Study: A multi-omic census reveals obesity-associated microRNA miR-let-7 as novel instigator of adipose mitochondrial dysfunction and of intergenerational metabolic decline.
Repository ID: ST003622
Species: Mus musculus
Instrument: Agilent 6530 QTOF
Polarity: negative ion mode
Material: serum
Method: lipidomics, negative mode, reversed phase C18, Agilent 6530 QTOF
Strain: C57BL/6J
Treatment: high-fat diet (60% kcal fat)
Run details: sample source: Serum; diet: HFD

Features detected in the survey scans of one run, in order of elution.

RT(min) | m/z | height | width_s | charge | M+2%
3.02 | 803.507 | 1.1e3 | 7 | - | -
3.03 | 893.678 | 2.8e3 | 4 | 1 | -
3.03 | 376.105 | 2.5e3 | 79 | - | -
3.03 | 811.677 | 2.5e3 | 4 | 1 | -
3.03 | 1176.233 | 2.2e3 | 6 | 1 | -
3.03 | 449.251 | 2.1e3 | 5 | - | -
3.03 | 340.128 | 1.9e3 | 17 | - | -
3.03 | 338.390 | 1.8e3 | 4 | - | -
3.03 | 531.254 | 1.7e3 | 5 | - | -
3.03 | 422.221 | 1.7e3 | 5 | - | -
3.03 | 943.470 | 1.6e3 | 5 | 1 | -
3.03 | 375.188 | 1.4e3 | 6 | - | -
3.03 | 477.201 | 1.3e3 | 4 | - | -
3.03 | 569.236 | 1.2e3 | 8 | - | -
3.03 | 637.216 | 1.1e3 | 6 | - | -
3.04 | 665.249 | 3.6e3 | 7 | 1 | -
3.04 | 323.223 | 3.1e3 | 8 | 1 | -
3.04 | 747.253 | 1.8e3 | 7 | - | -
3.04 | 392.214 | 1.6e3 | 7 | - | -
3.04 | 422.217 | 1.5e3 | 4 | - | -
3.04 | 669.432 | 1.3e3 | 5 | - | -
3.04 | 300.012 | 1.2e3 | 25 | - | -
3.04 | 378.101 | 1.1e3 | 26 | - | -
3.04 | 431.190 | 1.2e3 | 9 | - | -
3.05 | 736.514 | 2.4e3 | 7 | - | -
3.05 | 665.471 | 1.9e3 | 3 | - | -
3.05 | 283.038 | 1.4e3 | 5 | - | -
3.05 | 315.190 | 1.2e3 | 7 | - | -
3.06 | 277.189 | 2.0e3 | 12 | - | -
3.06 | 583.469 | 2.0e3 | 3 | 1 | -
3.06 | 441.253 | 1.8e3 | 25 | - | -
3.06 | 401.140 | 1.5e3 | 14 | - | -
3.06 | 335.037 | 1.4e3 | 32 | - | -
3.06 | 195.089 | 1.3e3 | 5 | - | -
3.06 | 493.354 | 1.2e3 | 5 | - | -
3.06 | 447.344 | 1.2e3 | 8 | - | -
3.06 | 146.979 | 1.1e3 | 7 | - | -
3.07 | 641.421 | 2.6e3 | 6 | 1 | -
3.07 | 551.261 | 1.7e3 | 5 | - | -
3.07 | 819.525 | 1.2e3 | 3 | 1 | -
3.08 | 181.074 | 1.4e3 | 9 | - | -
3.09 | 509.334 | 2.9e3 | 4 | - | -
3.09 | 242.181 | 1.8e3 | 5 | - | -
3.09 | 239.098 | 1.9e3 | 10 | - | -
3.09 | 642.415 | 1.2e3 | 3 | - | -
3.09 | 321.007 | 1.1e3 | 18 | - | -
3.10 | 417.323 | 3.3e3 | 9 | 1 | -
3.10 | 421.159 | 3.1e3 | 7 | - | -
3.10 | 197.053 | 1.7e3 | 13 | - | -
3.10 | 233.031 | 1.5e3 | 4 | - | -
3.10 | 422.144 | 1.5e3 | 5 | - | -
3.11 | 545.018 | 2.3e3 | 10 | - | -
3.11 | 551.035 | 2.0e3 | 8 | - | -
3.11 | 101.937 | 1.4e3 | 22 | - | -
3.11 | 619.393 | 1.4e3 | 7 | - | -
3.11 | 219.009 | 1.1e3 | 10 | - | -
3.12 | 762.535 | 3.0e3 | 4 | 1 | 23
3.12 | 588.431 | 2.8e3 | 6 | 1 | -
3.12 | 293.247 | 1.8e3 | 6 | - | -
3.12 | 538.998 | 1.2e3 | 8 | - | -
3.12 | 709.021 | 1.1e3 | 7 | - | -
3.13 | 759.499 | 1.7e3 | 3 | 1 | -
3.13 | 423.150 | 1.4e3 | 6 | - | -
3.14 | 627.018 | 1.9e3 | 8 | - | -
3.14 | 155.008 | 1.6e3 | 6 | - | -
3.15 | 217.127 | 1.8e3 | 10 | - | -
3.16 | 291.012 | 1.9e3 | 21 | - | -
3.16 | 239.096 | 1.8e3 | 2 | - | -
3.17 | 223.144 | 1.5e3 | 12 | - | -
3.17 | 546.419 | 1.1e3 | 7 | - | -
3.18 | 641.466 | 2.9e3 | 5 | - | -
3.18 | 559.470 | 2.1e3 | 7 | - | -
3.18 | 633.483 | 1.9e3 | 3 | - | -
3.18 | 422.136 | 1.8e3 | 3 | - | -
3.18 | 723.470 | 1.4e3 | 7 | - | -
3.18 | 1000.507 | 1.1e3 | 5 | 1 | -
3.18 | 791.490 | 1.1e3 | 4 | - | -
3.18 | 340.214 | 1.5e3 | 9 | - | -
3.18 | 663.234 | 1.1e3 | 7 | - | -
3.19 | 377.239 | 3.6e3 | 5 | 1 | -
3.19 | 1202.249 | 3.2e3 | 6 | 1 | -
3.19 | 989.486 | 1.9e3 | 6 | - | -
3.19 | 775.498 | 1.2e3 | 6 | 1 | -
3.19 | 679.232 | 1.2e3 | 3 | - | -
3.19 | 375.181 | 1.2e3 | 5 | - | -
3.20 | 913.499 | 3.4e3 | 6 | 1 | 20
3.20 | 475.267 | 3.2e3 | 5 | - | -
3.20 | 965.708 | 3.2e3 | 4 | 1 | 30
3.20 | 1047.711 | 3.1e3 | 4 | 1 | 31
3.20 | 431.240 | 3.1e3 | 6 | - | -
3.20 | 683.465 | 2.7e3 | 5 | 1 | -
3.20 | 581.232 | 2.3e3 | 6 | - | -
3.20 | 1211.716 | 1.8e3 | 3 | 1 | -
3.20 | 341.206 | 1.6e3 | 7 | - | -
3.20 | 503.218 | 1.6e3 | 6 | - | -
3.20 | 423.342 | 1.5e3 | 3 | - | -
3.20 | 1193.961 | 1.5e3 | 4 | 1 | -
3.20 | 709.486 | 1.3e3 | 8 | - | -
3.20 | 625.240 | 1.3e3 | 7 | - | -
3.20 | 803.473 | 1.1e3 | 7 | 1 | -
3.20 | 1276.963 | 1.1e3 | 4 | - | -
3.20 | 443.252 | 1.1e3 | 9 | - | -
3.20 | 901.483 | 1.1e3 | 4 | - | -
3.20 | 679.437 | 1.1e3 | 4 | - | -
3.21 | 1129.712 | 3.2e3 | 4 | 1 | 36
3.21 | 505.273 | 2.2e3 | 7 | 1 | -
3.21 | 1135.731 | 1.9e3 | 5 | 1 | 39
3.21 | 601.462 | 1.8e3 | 4 | - | -
3.21 | 557.272 | 1.8e3 | 6 | - | -
3.21 | 765.467 | 1.7e3 | 3 | - | -
3.21 | 721.461 | 1.4e3 | 6 | - | -
3.21 | 403.125 | 1.2e3 | 24 | - | -
3.21 | 1351.947 | 1.2e3 | 3 | 1 | -
3.22 | 543.236 | 2.9e3 | 5 | - | -
3.22 | 421.214 | 2.5e3 | 7 | 1 | -
3.22 | 448.242 | 2.3e3 | 5 | - | -
3.22 | 670.488 | 1.6e3 | 4 | - | -
3.22 | 401.141 | 1.6e3 | 5 | - | -
3.22 | 995.503 | 1.5e3 | 6 | 1 | -
3.22 | 727.497 | 1.4e3 | 3 | 1 | -
3.22 | 319.230 | 1.2e3 | 5 | - | -
3.22 | 469.260 | 1.2e3 | 3 | - | -
3.23 | 418.230 | 2.5e3 | 6 | - | -
3.23 | 609.477 | 1.5e3 | 6 | - | -
3.23 | 353.210 | 1.5e3 | 3 | - | -
3.23 | 990.493 | 1.2e3 | 6 | - | -
3.23 | 597.232 | 1.1e3 | 6 | - | -
3.23 | 585.218 | 1.1e3 | 7 | - | -
3.23 | 691.266 | 3.5e3 | 8 | 1 | -
3.23 | 461.363 | 2.7e3 | 6 | - | -
3.23 | 367.235 | 1.9e3 | 3 | - | -
3.23 | 225.008 | 1.8e3 | 9 | - | -
3.24 | 767.251 | 2.2e3 | 9 | 1 | -
3.24 | 513.247 | 2.1e3 | 8 | - | -
3.24 | 773.267 | 1.7e3 | 10 | 1 | -
3.24 | 155.004 | 1.3e3 | 5 | - | -
3.25 | 255.367 | 1.4e3 | 6 | - | -
3.25 | 345.266 | 1.2e3 | 6 | - | -
3.26 | 647.419 | 2.3e3 | 7 | 1 | -
3.26 | 715.478 | 1.4e3 | 10 | 1 | -
3.26 | 463.378 | 1.4e3 | 5 | 1 | -
3.26 | 849.253 | 1.2e3 | 10 | - | -
3.27 | 791.496 | 1.5e3 | 9 | 1 | -
3.27 | 359.000 | 1.3e3 | 32 | - | -
3.28 | 597.384 | 1.9e3 | 5 | 1 | -
3.28 | 277.189 | 1.7e3 | 11 | - | -
3.28 | 118.973 | 1.2e3 | 15 | - | -
3.28 | 321.007 | 1.1e3 | 8 | - | -
3.28 | 59.080 | 3.5e3 | 17 | - | -
3.28 | 421.158 | 2.3e3 | 4 | - | -
3.28 | 634.472 | 1.5e3 | 6 | 1 | -
3.28 | 477.360 | 1.2e3 | 9 | - | -
3.29 | 846.551 | 1.9e3 | 5 | 1 | -
3.29 | 179.061 | 1.4e3 | 9 | - | -
3.30 | 976.509 | 2.2e3 | 7 | - | -
3.31 | 423.152 | 1.5e3 | 7 | - | -
3.31 | 437.269 | 1.4e3 | 5 | - | -
3.31 | 325.189 | 1.1e3 | 16 | - | -
3.32 | 309.179 | 3.0e3 | 8 | - | -
3.32 | 306.033 | 1.6e3 | 4 | - | -
3.33 | 113.074 | 2.9e3 | 6 | - | -
3.33 | 544.387 | 2.2e3 | 5 | 1 | -
3.33 | 130.947 | 1.8e3 | 27 | - | -
3.33 | 977.513 | 1.4e3 | 6 | 1 | -
3.33 | 171.102 | 1.3e3 | 14 | - | -
3.33 | 456.998 | 1.2e3 | 29 | - | -
3.33 | 607.424 | 2.8e3 | 6 | 1 | 24
3.33 | 225.011 | 1.5e3 | 7 | - | -
3.33 | 181.074 | 1.3e3 | 8 | - | -
3.34 | 375.182 | 1.3e3 | 13 | - | -
3.34 | 475.213 | 1.1e3 | 16 | - | -
3.35 | 397.229 | 1.5e3 | 25 | - | -
3.35 | 731.475 | 1.4e3 | 6 | 1 | -
3.36 | 495.273 | 2.6e3 | 4 | 1 | -
3.36 | 433.258 | 2.0e3 | 4 | 1 | -
3.36 | 577.276 | 1.2e3 | 5 | - | -
3.37 | 572.436 | 2.1e3 | 6 | 1 | -
3.37 | 352.252 | 1.1e3 | 2 | - | -
3.38 | 671.456 | 2.1e3 | 4 | - | -
3.38 | 233.032 | 1.9e3 | 25 | - | -
3.38 | 747.471 | 1.4e3 | 10 | - | -
3.38 | 146.976 | 1.3e3 | 14 | - | -
3.38 | 671.449 | 2.0e3 | 6 | - | -
3.38 | 283.042 | 1.5e3 | 3 | - | -
3.38 | 672.453 | 1.5e3 | 6 | - | -
3.38 | 203.033 | 1.1e3 | 12 | - | -
3.40 | 333.281 | 2.2e3 | 3 | - | -
3.40 | 155.004 | 1.4e3 | 19 | - | -
3.41 | 607.436 | 1.4e3 | 2 | - | -
3.41 | 639.444 | 1.1e3 | 6 | - | -
3.42 | 591.437 | 3.3e3 | 3 | 1 | -
3.42 | 217.126 | 1.7e3 | 12 | - | -
3.42 | 179.059 | 1.3e3 | 8 | - | -
3.42 | 471.273 | 3.6e3 | 4 | 1 | -
3.43 | 638.441 | 2.9e3 | 6 | - | -
3.43 | 686.464 | 1.7e3 | 5 | 1 | -
3.43 | 553.273 | 1.5e3 | 4 | - | -
3.44 | 1024.507 | 1.1e3 | 6 | 1 | -
3.45 | 421.161 | 2.6e3 | 24 | - | -
3.45 | 423.150 | 1.5e3 | 16 | - | -
3.45 | 255.367 | 1.2e3 | 5 | - | -
3.46 | 113.074 | 2.9e3 | 8 | - | -
3.46 | 443.244 | 1.2e3 | 4 | - | -
3.47 | 101.005 | 2.1e3 | 12 | - | -
3.47 | 181.072 | 1.4e3 | 2 | - | -
3.47 | 195.090 | 1.4e3 | 6 | - | -
3.47 | 499.178 | 2.8e3 | 11 | - | -
3.47 | 239.098 | 2.7e3 | 38 | - | -
3.48 | 277.191 | 1.4e3 | 10 | - | -
3.48 | 388.033 | 1.3e3 | 51 | - | -
3.49 | 687.452 | 1.7e3 | 5 | 1 | -
3.49 | 305.227 | 1.6e3 | 8 | - | -
3.50 | 253.036 | 1.4e3 | 28 | - | -
3.51 | 684.891 | 1.8e3 | 5 | 2 | -
3.51 | 195.085 | 1.3e3 | 6 | - | -
3.52 | 407.318 | 1.4e3 | 5 | - | -
3.52 | 417.327 | 1.2e3 | 5 | - | -
3.52 | 255.014 | 1.2e3 | 8 | - | -
3.52 | 703.445 | 1.6e3 | 7 | 1 | -
3.52 | 377.270 | 1.4e3 | 7 | - | -
3.53 | 59.080 | 3.6e3 | 7 | - | -
3.54 | 160.978 | 1.3e3 | 26 | - | -
3.55 | 639.408 | 1.6e3 | 3 | 1 | -
3.56 | 764.549 | 2.3e3 | 6 | 1 | -
3.56 | 627.427 | 2.2e3 | 5 | - | -
3.57 | 306.030 | 2.3e3 | 47 | - | -
3.57 | 155.009 | 1.5e3 | 8 | - | -
3.58 | 978.523 | 2.5e3 | 8 | 1 | -
3.60 | 700.480 | 2.6e3 | 6 | 1 | 20
3.60 | 225.010 | 1.6e3 | 14 | - | -
3.61 | 101.005 | 2.3e3 | 13 | - | -
3.61 | 602.445 | 1.1e3 | 5 | - | -
3.62 | 300.011 | 1.2e3 | 2 | - | -
3.62 | 121.035 | 1.7e3 | 20 | - | -
3.63 | 621.003 | 1.4e3 | 27 | - | -
3.63 | 462.373 | 1.3e3 | 5 | - | -
3.63 | 461.366 | 1.2e3 | 15 | - | -
3.64 | 357.283 | 2.5e3 | 7 | 1 | -
3.64 | 630.477 | 1.2e3 | 7 | - | -
3.66 | 423.315 | 1.7e3 | 3 | 1 | -
3.66 | 138.023 | 1.3e3 | 25 | - | -
3.67 | 195.085 | 1.4e3 | 3 | - | -
3.67 | 317.289 | 1.1e3 | 5 | - | -
3.68 | 539.001 | 1.3e3 | 28 | - | -
3.68 | 430.157 | 1.1e3 | 7 | - | -
3.68 | 280.985 | 1.1e3 | 7 | - | -
3.69 | 677.435 | 2.2e3 | 6 | 1 | -
3.69 | 283.040 | 1.5e3 | 16 | - | -
3.69 | 300.014 | 1.2e3 | 6 | - | -
3.70 | 693.281 | 2.8e3 | 5 | 1 | -
3.70 | 351.255 | 2.8e3 | 6 | - | -
3.70 | 501.244 | 2.4e3 | 6 | 1 | -
3.70 | 829.511 | 1.4e3 | 3 | 1 | -
3.70 | 851.268 | 1.4e3 | 6 | 1 | -
3.70 | 600.465 | 1.4e3 | 6 | - | -
3.70 | 583.245 | 1.3e3 | 5 | - | -
3.70 | 515.266 | 1.3e3 | 4 | - | -
3.71 | 381.243 | 3.3e3 | 6 | 1 | -
3.71 | 687.264 | 3.2e3 | 5 | 1 | -
3.71 | 425.291 | 2.2e3 | 4 | - | -
3.71 | 835.528 | 2.2e3 | 4 | 1 | -
3.71 | 769.267 | 2.0e3 | 7 | 1 | -
3.71 | 341.227 | 1.8e3 | 4 | - | -
3.71 | 422.139 | 1.7e3 | 15 | - | -
3.71 | 463.248 | 1.6e3 | 5 | - | -
3.71 | 775.286 | 1.5e3 | 7 | - | -
3.71 | 1204.265 | 1.4e3 | 5 | 1 | -
3.71 | 917.530 | 1.4e3 | 3 | 1 | -
3.71 | 545.252 | 1.4e3 | 5 | - | -
3.71 | 375.183 | 1.3e3 | 4 | - | -
3.71 | 269.092 | 1.3e3 | 17 | - | -
3.71 | 347.281 | 1.2e3 | 5 | - | -
3.71 | 515.258 | 1.2e3 | 7 | - | -
3.71 | 403.126 | 1.2e3 | 10 | - | -
3.71 | 368.247 | 3.2e3 | 6 | - | -
3.71 | 277.188 | 1.9e3 | 11 | - | -
3.71 | 217.126 | 1.7e3 | 6 | - | -
3.71 | 379.256 | 1.7e3 | 6 | - | -
3.71 | 747.507 | 1.5e3 | 4 | 1 | -
3.71 | 911.520 | 1.4e3 | 4 | 1 | -
3.71 | 311.172 | 1.4e3 | 46 | - | -
3.71 | 340.128 | 1.3e3 | 31 | - | -
3.71 | 269.095 | 1.3e3 | 20 | - | -
3.72 | 395.281 | 2.4e3 | 5 | 1 | -
3.72 | 669.458 | 2.2e3 | 5 | - | -
3.72 | 433.254 | 1.4e3 | 8 | - | -
3.72 | 171.100 | 1.3e3 | 3 | - | -
3.72 | 319.235 | 1.2e3 | 22 | - | -
3.72 | 1259.742 | 1.2e3 | 6 | 1 | -
3.73 | 533.309 | 1.7e3 | 5 | - | -
3.73 | 401.136 | 1.7e3 | 8 | - | -
3.73 | 335.039 | 1.5e3 | 14 | - | -
3.74 | 452.308 | 1.9e3 | 6 | - | -
3.74 | 615.315 | 1.3e3 | 3 | - | -
3.75 | 333.283 | 2.7e3 | 9 | - | -
3.75 | 465.308 | 1.9e3 | 7 | - | -
3.76 | 291.011 | 2.2e3 | 49 | - | -
3.76 | 203.033 | 1.1e3 | 11 | - | -
3.76 | 738.509 | 2.5e3 | 4 | - | -
3.76 | 1005.542 | 2.3e3 | 10 | - | -
3.76 | 227.131 | 1.9e3 | 5 | - | -
3.76 | 583.404 | 1.4e3 | 7 | 1 | -
3.77 | 155.004 | 1.5e3 | 9 | - | -
3.77 | 340.126 | 1.4e3 | 4 | - | -
3.77 | 253.033 | 1.3e3 | 9 | - | -
3.77 | 983.014 | 1.3e3 | 76 | - | -
3.77 | 219.011 | 1.1e3 | 14 | - | -
3.77 | 378.105 | 1.1e3 | 12 | - | -
3.79 | 401.139 | 1.2e3 | 5 | - | -
3.79 | 160.977 | 1.2e3 | 5 | - | -
3.79 | 146.976 | 1.2e3 | 18 | - | -
3.80 | 762.509 | 2.7e3 | 15 | - | -
3.80 | 101.006 | 2.1e3 | 7 | - | -
3.80 | 359.004 | 1.6e3 | 8 | - | -
3.80 | 297.270 | 1.2e3 | 4 | - | -
3.80 | 134.047 | 1.1e3 | 11 | - | -
3.81 | 778.516 | 2.0e3 | 5 | 1 | -
3.81 | 786.508 | 1.4e3 | 9 | 1 | -
3.81 | 159.081 | 1.2e3 | 3 | - | -
3.81 | 855.508 | 1.2e3 | 11 | - | -
3.81 | 234.980 | 1.2e3 | 37 | - | -
3.82 | 227.204 | 1.8e3 | 32 | - | -
3.84 | 280.985 | 1.1e3 | 22 | - | -
3.86 | 555.291 | 1.6e3 | 4 | - | -
3.86 | 807.503 | 1.3e3 | 10 | - | -
3.87 | 600.468 | 3.2e3 | 7 | 1 | -
3.87 | 817.505 | 1.4e3 | 11 | - | -
3.87 | 195.088 | 1.2e3 | 4 | - | -
3.88 | 283.042 | 1.3e3 | 2 | - | -
3.88 | 297.277 | 1.3e3 | 5 | - | -
3.89 | 606.366 | 1.7e3 | 4 | 1 | -
3.90 | 714.506 | 3.3e3 | 5 | 1 | 20
3.90 | 657.368 | 1.9e3 | 5 | - | -
3.90 | 865.507 | 1.7e3 | 8 | 1 | -
3.90 | 685.399 | 1.4e3 | 5 | - | -
3.90 | 818.510 | 1.2e3 | 8 | - | -
3.91 | 337.234 | 1.8e3 | 10 | - | -
3.91 | 457.369 | 1.5e3 | 5 | 1 | -
3.91 | 841.507 | 1.4e3 | 7 | 1 | -
3.91 | 160.977 | 1.2e3 | 5 | - | -
3.91 | 401.135 | 1.1e3 | 3 | - | -
3.91 | 1097.692 | 1.7e3 | 5 | 1 | 30
3.91 | 763.515 | 1.5e3 | 11 | - | -
3.91 | 1428.818 | 1.3e3 | 5 | 1 | 46
3.93 | 101.003 | 1.9e3 | 4 | - | -
3.93 | 422.142 | 1.9e3 | 11 | - | -
3.93 | 373.015 | 1.7e3 | 44 | - | -
3.94 | 359.298 | 2.0e3 | 6 | - | -
3.95 | 874.589 | 2.8e3 | 5 | 1 | -
3.96 | 627.020 | 2.4e3 | 77 | - | -
3.96 | 633.037 | 1.8e3 | 23 | - | -
3.96 | 300.015 | 1.3e3 | 14 | - | -
3.96 | 335.041 | 1.3e3 | 18 | - | -
3.96 | 221.004 | 1.2e3 | 4 | - | -
3.96 | 375.178 | 1.1e3 | 5 | - | -
3.97 | 203.035 | 1.2e3 | 6 | - | -
3.99 | 113.074 | 2.9e3 | 7 | - | -
3.99 | 551.034 | 2.6e3 | 51 | 1 | -
3.99 | 709.022 | 1.8e3 | 21 | - | -
3.99 | 1398.810 | 1.6e3 | 5 | 1 | 41
3.99 | 209.008 | 1.5e3 | 49 | - | -
3.99 | 311.171 | 1.4e3 | 10 | - | -
3.99 | 441.262 | 1.3e3 | 7 | - | -
4.00 | 815.552 | 1.4e3 | 6 | 1 | -
4.00 | 359.001 | 1.3e3 | 26 | - | -
4.00 | 901.548 | 1.5e3 | 9 | 1 | -
4.00 | 321.006 | 1.3e3 | 32 | - | -
4.00 | 219.006 | 1.2e3 | 7 | - | -
4.01 | 614.484 | 3.3e3 | 7 | 1 | 23
4.01 | 233.034 | 2.0e3 | 6 | - | -
4.01 | 763.554 | 1.7e3 | 5 | - | -
4.01 | 830.501 | 1.5e3 | 7 | - | -
4.01 | 158.941 | 1.3e3 | 4 | - | -
4.02 | 655.426 | 2.3e3 | 5 | 1 | 24
4.02 | 101.006 | 2.0e3 | 9 | - | -
4.02 | 283.038 | 1.5e3 | 20 | - | -
4.02 | 203.032 | 1.1e3 | 8 | - | -
4.04 | 666.473 | 3.0e3 | 7 | 1 | 19
4.04 | 277.188 | 1.4e3 | 9 | - | -
4.04 | 667.472 | 1.2e3 | 5 | 1 | -
4.04 | 626.482 | 1.2e3 | 6 | - | -
4.05 | 181.074 | 1.9e3 | 12 | - | -
4.05 | 195.087 | 1.4e3 | 9 | - | -
4.05 | 997.522 | 1.6e3 | 6 | 1 | -
4.05 | 300.011 | 1.3e3 | 7 | - | -
4.06 | 155.003 | 1.3e3 | 6 | - | -
4.07 | 285.186 | 1.1e3 | 5 | - | -
4.08 | 499.174 | 3.0e3 | 50 | - | -
4.08 | 788.525 | 2.2e3 | 7 | 1 | -
4.08 | 1006.562 | 1.5e3 | 12 | 1 | -
4.09 | 239.099 | 3.5e3 | 27 | - | -
4.09 | 836.529 | 1.9e3 | 6 | - | -
4.09 | 441.257 | 1.5e3 | 11 | - | -
4.10 | 335.298 | 2.7e3 | 6 | 1 | -
4.10 | 159.081 | 1.2e3 | 5 | - | -
4.10 | 745.505 | 3.0e3 | 5 | 1 | -
4.10 | 291.202 | 2.2e3 | 23 | 1 | -
4.10 | 217.125 | 1.7e3 | 3 | - | -
4.10 | 160.064 | 1.3e3 | 12 | - | -
4.10 | 455.107 | 1.2e3 | 16 | - | -
